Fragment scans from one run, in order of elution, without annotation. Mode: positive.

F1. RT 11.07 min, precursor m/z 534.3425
MZ=517.3166, rel=31; MZ=461.2529, rel=23; MZ=447.3483, rel=5; MZ=293.1743, rel=20; MZ=237.1122, rel=100; MZ=219.1020, rel=3; MZ=209.1174, rel=77; MZ=207.1386, rel=3; MZ=191.1071, rel=4; MZ=181.0497, rel=6; MZ=153.0545, rel=5

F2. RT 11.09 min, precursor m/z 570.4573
MZ=553.4319, rel=11; MZ=448.3471, rel=3; MZ=447.3464, rel=11; MZ=371.2278, rel=5; MZ=315.2888, rel=4; MZ=271.2628, rel=4; MZ=227.2028, rel=3; MZ=177.1128, rel=21; MZ=173.0804, rel=3; MZ=139.1816, rel=3; MZ=133.0860, rel=56; MZ=129.0693, rel=2; MZ=121.1013, rel=3; MZ=117.0908, rel=3; MZ=111.1166, rel=3; MZ=97.1014, rel=5; MZ=89.0597, rel=100; MZ=87.9735, rel=2; MZ=87.0440, rel=4; MZ=86.0964, rel=3; MZ=85.1013, rel=13

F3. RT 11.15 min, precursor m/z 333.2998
MZ=301.2165, rel=5; MZ=249.1860, rel=15; MZ=186.8989, rel=4; MZ=162.0889, rel=4; MZ=151.0967, rel=31; MZ=133.0859, rel=17; MZ=107.0700, rel=6; MZ=102.0488, rel=3; MZ=91.0755, rel=3; MZ=89.0598, rel=100; MZ=85.1014, rel=23

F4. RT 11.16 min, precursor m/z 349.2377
MZ=349.2379, rel=24; MZ=317.2110, rel=100; MZ=289.2165, rel=12; MZ=261.1848, rel=45; MZ=231.1592, rel=45; MZ=203.1277, rel=6; MZ=191.1070, rel=15; MZ=175.1121, rel=18; MZ=163.1121, rel=10; MZ=163.0755, rel=73; MZ=153.1277, rel=26; MZ=149.0962, rel=11; MZ=135.1168, rel=41; MZ=135.0804, rel=7; MZ=125.0959, rel=8; MZ=109.1013, rel=5; MZ=107.0856, rel=16; MZ=97.0648, rel=11; MZ=95.0855, rel=6; MZ=93.0699, rel=11; MZ=81.0701, rel=6; MZ=79.0545, rel=7

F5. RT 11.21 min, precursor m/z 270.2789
MZ=270.2791, rel=100; MZ=262.2394, rel=1; MZ=158.1541, rel=25

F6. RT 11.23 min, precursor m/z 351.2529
MZ=351.2573, rel=6; MZ=319.2271, rel=19; MZ=263.2006, rel=100; MZ=231.1594, rel=6; MZ=193.1224, rel=4; MZ=165.0913, rel=12; MZ=153.1277, rel=4; MZ=151.1117, rel=3; MZ=135.1172, rel=6

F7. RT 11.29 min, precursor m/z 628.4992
MZ=611.4735, rel=5; MZ=468.4160, rel=2; MZ=448.3502, rel=2; MZ=447.3481, rel=10; MZ=329.3065, rel=3; MZ=285.2772, rel=4; MZ=177.1120, rel=18; MZ=133.0861, rel=58; MZ=117.0911, rel=3; MZ=107.0857, rel=2; MZ=97.1017, rel=3; MZ=89.0598, rel=100; MZ=87.0442, rel=5; MZ=85.1014, rel=20; MZ=83.0857, rel=4

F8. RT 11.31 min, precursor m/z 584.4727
MZ=567.4449, rel=7; MZ=447.3489, rel=4; MZ=371.2286, rel=4; MZ=329.3047, rel=3; MZ=285.2798, rel=8; MZ=283.1731, rel=3; MZ=241.9037, rel=2; MZ=221.1390, rel=2; MZ=177.1121, rel=17; MZ=133.0859, rel=56; MZ=117.0912, rel=7; MZ=111.1166, rel=2; MZ=107.0704, rel=3; MZ=97.1012, rel=4; MZ=89.0598, rel=100; MZ=85.1012, rel=15; MZ=83.0857, rel=3

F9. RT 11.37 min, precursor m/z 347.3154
MZ=234.1570, rel=2; MZ=151.0964, rel=29; MZ=133.0858, rel=17; MZ=107.0702, rel=9; MZ=89.0598, rel=100; MZ=85.1014, rel=16

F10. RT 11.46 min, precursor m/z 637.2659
MZ=637.2668, rel=90; MZ=593.2787, rel=5; MZ=577.2454, rel=13; MZ=565.2834, rel=4; MZ=550.2581, rel=100; MZ=534.2642, rel=4; MZ=533.2556, rel=14; MZ=532.5611, rel=3; MZ=506.2680, rel=9; MZ=502.2355, rel=9; MZ=501.2273, rel=8; MZ=491.2052, rel=47; MZ=477.2277, rel=28; MZ=448.2601, rel=3; MZ=447.2578, rel=3; MZ=433.2390, rel=10; MZ=292.3397, rel=2; MZ=234.2121, rel=2; MZ=199.7732, rel=2; MZ=182.1287, rel=2

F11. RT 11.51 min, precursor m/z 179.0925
MZ=179.0928, rel=16; MZ=161.0826, rel=3; MZ=138.0662, rel=2; MZ=137.0823, rel=100; MZ=120.0556, rel=6; MZ=110.0713, rel=3; MZ=96.0558, rel=3; MZ=95.0604, rel=24

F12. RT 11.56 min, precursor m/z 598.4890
MZ=581.4607, rel=11; MZ=447.3481, rel=8; MZ=371.2288, rel=2; MZ=343.3206, rel=2; MZ=327.1946, rel=2; MZ=299.2935, rel=4; MZ=266.3117, rel=2; MZ=221.1384, rel=3; MZ=177.1124, rel=19; MZ=133.0860, rel=59; MZ=117.0911, rel=4; MZ=111.1168, rel=2; MZ=97.1011, rel=8; MZ=89.0598, rel=100; MZ=87.0443, rel=4; MZ=85.1013, rel=19; MZ=83.0857, rel=4

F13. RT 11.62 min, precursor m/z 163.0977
MZ=163.0981, rel=87; MZ=140.0820, rel=28; MZ=136.0871, rel=31; MZ=123.0792, rel=31; MZ=122.0714, rel=100; MZ=121.0761, rel=4; MZ=120.0557, rel=3; MZ=98.0714, rel=7; MZ=97.0762, rel=6; MZ=95.0606, rel=11; MZ=82.0527, rel=33; MZ=81.0450, rel=35; MZ=79.0293, rel=3

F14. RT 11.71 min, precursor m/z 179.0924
MZ=179.0928, rel=18; MZ=161.0822, rel=2; MZ=138.0662, rel=2; MZ=137.0822, rel=100; MZ=120.0557, rel=5; MZ=110.0712, rel=3; MZ=96.0556, rel=4; MZ=95.0604, rel=22

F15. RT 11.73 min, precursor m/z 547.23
MZ=547.2307, rel=5; MZ=519.2389, rel=83; MZ=503.2440, rel=100; MZ=501.2303, rel=2; MZ=491.2472, rel=9; MZ=488.2229, rel=9; MZ=475.2105, rel=72; MZ=463.2126, rel=39; MZ=449.1927, rel=4; MZ=447.2176, rel=6

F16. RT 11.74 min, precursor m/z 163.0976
MZ=163.0979, rel=89; MZ=140.0818, rel=27; MZ=136.0869, rel=36; MZ=123.0791, rel=34; MZ=122.0713, rel=100; MZ=121.0760, rel=3; MZ=120.0553, rel=2; MZ=98.0711, rel=6; MZ=97.0762, rel=5; MZ=95.0603, rel=10; MZ=82.0527, rel=37; MZ=81.0448, rel=35; MZ=79.0293, rel=3

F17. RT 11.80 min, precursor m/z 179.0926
MZ=179.0929, rel=16; MZ=161.0821, rel=4; MZ=138.0664, rel=2; MZ=137.0822, rel=100; MZ=120.0556, rel=7; MZ=110.0714, rel=4; MZ=96.0555, rel=4; MZ=95.0604, rel=25

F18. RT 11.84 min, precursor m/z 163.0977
MZ=163.0979, rel=92; MZ=140.0818, rel=27; MZ=136.0869, rel=38; MZ=123.0791, rel=34; MZ=122.0714, rel=100; MZ=121.0761, rel=3; MZ=120.0555, rel=3; MZ=99.0553, rel=3; MZ=98.0712, rel=6; MZ=97.0762, rel=7; MZ=95.0603, rel=9; MZ=82.0527, rel=36; MZ=81.0449, rel=38; MZ=79.0293, rel=3

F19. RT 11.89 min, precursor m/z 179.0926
MZ=179.0928, rel=18; MZ=161.0820, rel=4; MZ=138.0663, rel=2; MZ=137.0822, rel=100; MZ=120.0559, rel=5; MZ=110.0712, rel=4; MZ=96.0555, rel=4; MZ=95.0604, rel=21

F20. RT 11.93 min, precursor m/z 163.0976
MZ=163.0978, rel=76; MZ=140.0818, rel=24; MZ=136.0869, rel=32; MZ=123.0790, rel=34; MZ=122.0713, rel=100; MZ=121.0761, rel=3; MZ=120.0556, rel=3; MZ=99.0552, rel=3; MZ=98.0712, rel=6; MZ=97.0760, rel=8; MZ=95.0604, rel=11; MZ=82.0526, rel=44; MZ=81.0448, rel=40; MZ=79.0291, rel=5

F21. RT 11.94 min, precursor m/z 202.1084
MZ=202.1085, rel=16; MZ=179.0928, rel=14; MZ=161.0823, rel=100; MZ=134.0715, rel=3; MZ=121.0631, rel=4; MZ=120.0556, rel=17; MZ=119.0606, rel=3; MZ=93.0448, rel=5; MZ=79.0292, rel=4

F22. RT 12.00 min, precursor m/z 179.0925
MZ=179.0927, rel=18; MZ=161.0822, rel=4; MZ=138.0663, rel=2; MZ=137.0821, rel=100; MZ=120.0556, rel=7; MZ=110.0712, rel=4; MZ=97.0397, rel=2; MZ=96.0555, rel=4; MZ=95.0603, rel=22

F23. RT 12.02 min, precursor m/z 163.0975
MZ=163.0979, rel=86; MZ=140.0818, rel=25; MZ=136.0870, rel=39; MZ=123.0790, rel=37; MZ=122.0713, rel=100; MZ=121.0761, rel=3; MZ=120.0556, rel=3; MZ=99.0554, rel=2; MZ=98.0713, rel=7; MZ=97.0760, rel=5; MZ=95.0604, rel=11; MZ=82.0527, rel=41; MZ=81.0449, rel=39; MZ=79.0293, rel=4

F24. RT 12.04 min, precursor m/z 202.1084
MZ=202.1089, rel=13; MZ=179.0928, rel=14; MZ=161.0822, rel=100; MZ=134.0716, rel=3; MZ=121.0636, rel=4; MZ=120.0556, rel=16; MZ=119.0601, rel=3; MZ=93.0447, rel=5; MZ=79.0293, rel=5

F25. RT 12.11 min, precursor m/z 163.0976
MZ=163.0979, rel=91; MZ=140.0818, rel=27; MZ=136.0870, rel=36; MZ=123.0790, rel=35; MZ=122.0713, rel=100; MZ=121.0759, rel=3; MZ=120.0558, rel=3; MZ=98.0713, rel=9; MZ=97.0761, rel=5; MZ=95.0604, rel=10; MZ=82.0527, rel=34; MZ=81.0449, rel=37; MZ=79.0291, rel=4

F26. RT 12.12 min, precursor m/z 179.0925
MZ=179.0927, rel=18; MZ=161.0821, rel=3; MZ=138.0661, rel=3; MZ=137.0821, rel=100; MZ=120.0556, rel=7; MZ=110.0711, rel=3; MZ=97.0397, rel=2; MZ=96.0555, rel=3; MZ=95.0603, rel=19

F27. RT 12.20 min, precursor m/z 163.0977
MZ=163.0979, rel=84; MZ=140.0818, rel=26; MZ=136.0869, rel=33; MZ=123.0791, rel=33; MZ=122.0713, rel=100; MZ=121.0760, rel=3; MZ=120.0558, rel=3; MZ=99.0551, rel=2; MZ=98.0714, rel=8; MZ=97.0760, rel=5; MZ=95.0604, rel=11; MZ=82.0527, rel=35; MZ=81.0448, rel=41; MZ=79.0293, rel=6

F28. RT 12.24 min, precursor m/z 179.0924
MZ=179.0930, rel=19; MZ=161.0828, rel=3; MZ=138.0665, rel=4; MZ=137.0821, rel=100; MZ=122.0713, rel=2; MZ=120.0555, rel=6; MZ=110.0713, rel=3; MZ=96.0554, rel=4; MZ=95.0603, rel=24; MZ=81.0448, rel=3

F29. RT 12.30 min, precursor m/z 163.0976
MZ=163.0979, rel=87; MZ=140.0818, rel=28; MZ=136.0869, rel=37; MZ=123.0791, rel=36; MZ=122.0713, rel=100; MZ=121.0763, rel=2; MZ=120.0557, rel=3; MZ=99.0553, rel=3; MZ=98.0715, rel=7; MZ=97.0761, rel=5; MZ=95.0603, rel=10; MZ=82.0527, rel=37; MZ=81.0448, rel=35; MZ=79.0292, rel=4

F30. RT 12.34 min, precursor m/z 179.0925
MZ=179.0929, rel=17; MZ=161.0823, rel=3; MZ=138.0660, rel=3; MZ=137.0822, rel=100; MZ=120.0557, rel=5; MZ=110.0713, rel=4; MZ=96.0556, rel=3; MZ=95.0604, rel=23; MZ=81.0448, rel=2

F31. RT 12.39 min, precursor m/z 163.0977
MZ=163.0979, rel=85; MZ=146.0715, rel=2; MZ=140.0818, rel=25; MZ=136.0870, rel=37; MZ=123.0791, rel=32; MZ=122.0713, rel=100; MZ=121.0760, rel=3; MZ=120.0560, rel=4; MZ=99.0553, rel=2; MZ=98.0712, rel=6; MZ=97.0763, rel=5; MZ=95.0604, rel=9; MZ=82.0527, rel=31; MZ=81.0448, rel=37; MZ=79.0292, rel=3

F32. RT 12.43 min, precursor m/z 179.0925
MZ=179.0929, rel=15; MZ=161.0820, rel=4; MZ=138.0664, rel=2; MZ=137.0822, rel=100; MZ=120.0555, rel=6; MZ=110.0711, rel=3; MZ=96.0557, rel=5; MZ=95.0604, rel=23

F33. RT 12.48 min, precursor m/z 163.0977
MZ=163.0979, rel=83; MZ=140.0818, rel=20; MZ=136.0870, rel=37; MZ=123.0791, rel=28; MZ=122.0714, rel=100; MZ=121.0762, rel=3; MZ=120.0553, rel=3; MZ=98.0713, rel=6; MZ=97.0760, rel=7; MZ=95.0604, rel=11; MZ=82.0527, rel=32; MZ=81.0449, rel=33; MZ=79.0293, rel=4

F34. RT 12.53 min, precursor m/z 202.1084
MZ=202.1086, rel=16; MZ=179.0928, rel=12; MZ=161.0822, rel=100; MZ=134.0715, rel=4; MZ=121.0635, rel=3; MZ=120.0557, rel=15; MZ=119.0606, rel=3; MZ=93.0447, rel=6; MZ=79.0292, rel=4

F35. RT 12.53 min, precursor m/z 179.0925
MZ=179.0929, rel=16; MZ=161.0825, rel=4; MZ=138.0669, rel=3; MZ=137.0822, rel=100; MZ=120.0557, rel=7; MZ=110.0714, rel=3; MZ=97.0395, rel=2; MZ=96.0558, rel=4; MZ=95.0604, rel=23

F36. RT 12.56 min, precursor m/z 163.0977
MZ=163.0979, rel=79; MZ=140.0818, rel=22; MZ=136.0870, rel=39; MZ=123.0791, rel=27; MZ=122.0713, rel=100; MZ=121.0761, rel=3; MZ=120.0557, rel=3; MZ=99.0555, rel=2; MZ=98.0713, rel=6; MZ=97.0762, rel=4; MZ=95.0604, rel=12; MZ=82.0527, rel=32; MZ=81.0449, rel=35; MZ=79.0292, rel=4

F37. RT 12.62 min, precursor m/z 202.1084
MZ=202.1086, rel=16; MZ=179.0928, rel=14; MZ=161.0822, rel=100; MZ=134.0715, rel=3; MZ=121.0635, rel=3; MZ=120.0557, rel=16; MZ=119.0604, rel=2; MZ=93.0447, rel=4; MZ=79.0291, rel=4

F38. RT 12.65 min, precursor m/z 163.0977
MZ=163.0979, rel=95; MZ=140.0818, rel=30; MZ=136.0869, rel=37; MZ=123.0790, rel=37; MZ=122.0713, rel=100; MZ=121.0760, rel=3; MZ=120.0556, rel=3; MZ=98.0712, rel=7; MZ=97.0759, rel=6; MZ=95.0603, rel=11; MZ=82.0526, rel=41; MZ=81.0448, rel=38; MZ=79.0292, rel=3

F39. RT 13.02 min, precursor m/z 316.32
MZ=316.3213, rel=100; MZ=193.8270, rel=3; MZ=105.0357, rel=3; MZ=90.9768, rel=3; MZ=85.1013, rel=6; MZ=80.9482, rel=23

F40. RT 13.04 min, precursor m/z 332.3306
MZ=332.3310, rel=100; MZ=240.2686, rel=23; MZ=91.0542, rel=40

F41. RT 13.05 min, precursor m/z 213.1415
MZ=213.1419, rel=100; MZ=197.1104, rel=10; MZ=195.1312, rel=21; MZ=179.0996, rel=6; MZ=147.0221, rel=2; MZ=145.0428, rel=31; MZ=131.0271, rel=4; MZ=129.0478, rel=19; MZ=113.0168, rel=1; MZ=95.0161, rel=1; MZ=88.0757, rel=1

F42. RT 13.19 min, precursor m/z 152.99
MZ=140.9754, rel=5; MZ=135.9701, rel=10; MZ=131.9746, rel=2; MZ=130.0166, rel=3; MZ=129.9790, rel=56; MZ=127.9891, rel=3; MZ=118.9675, rel=3; MZ=117.9594, rel=12; MZ=115.9642, rel=2; MZ=113.9636, rel=3; MZ=112.0179, rel=11; MZ=111.9683, rel=100; MZ=106.9629, rel=9; MZ=102.9482, rel=3; MZ=101.0112, rel=3; MZ=100.0141, rel=8; MZ=98.0072, rel=27; MZ=97.0094, rel=3; MZ=89.0020, rel=40; MZ=88.9524, rel=27; MZ=88.0043, rel=7; MZ=79.9966, rel=3

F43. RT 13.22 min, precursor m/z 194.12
MZ=194.1175, rel=100; MZ=178.9910, rel=2; MZ=170.9727, rel=24; MZ=156.9759, rel=2; MZ=155.9746, rel=7; MZ=149.0598, rel=2; MZ=147.9670, rel=4; MZ=143.9747, rel=2; MZ=142.9783, rel=16; MZ=141.9704, rel=8; MZ=135.0440, rel=51; MZ=129.9789, rel=15; MZ=125.9641, rel=6; MZ=124.9776, rel=2; MZ=118.9546, rel=3; MZ=111.9683, rel=27; MZ=108.9608, rel=3; MZ=107.0493, rel=4; MZ=102.9481, rel=3; MZ=88.9523, rel=2; MZ=84.9598, rel=2; MZ=82.9334, rel=4

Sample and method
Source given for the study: environmental samples
Instrument: Q Exactive
Preparation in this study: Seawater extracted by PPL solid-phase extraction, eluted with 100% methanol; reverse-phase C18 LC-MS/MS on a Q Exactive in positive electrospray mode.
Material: seawater dissolved organic matter
Method: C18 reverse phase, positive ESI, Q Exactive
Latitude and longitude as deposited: 34.85 N, 121.42 W
Extract: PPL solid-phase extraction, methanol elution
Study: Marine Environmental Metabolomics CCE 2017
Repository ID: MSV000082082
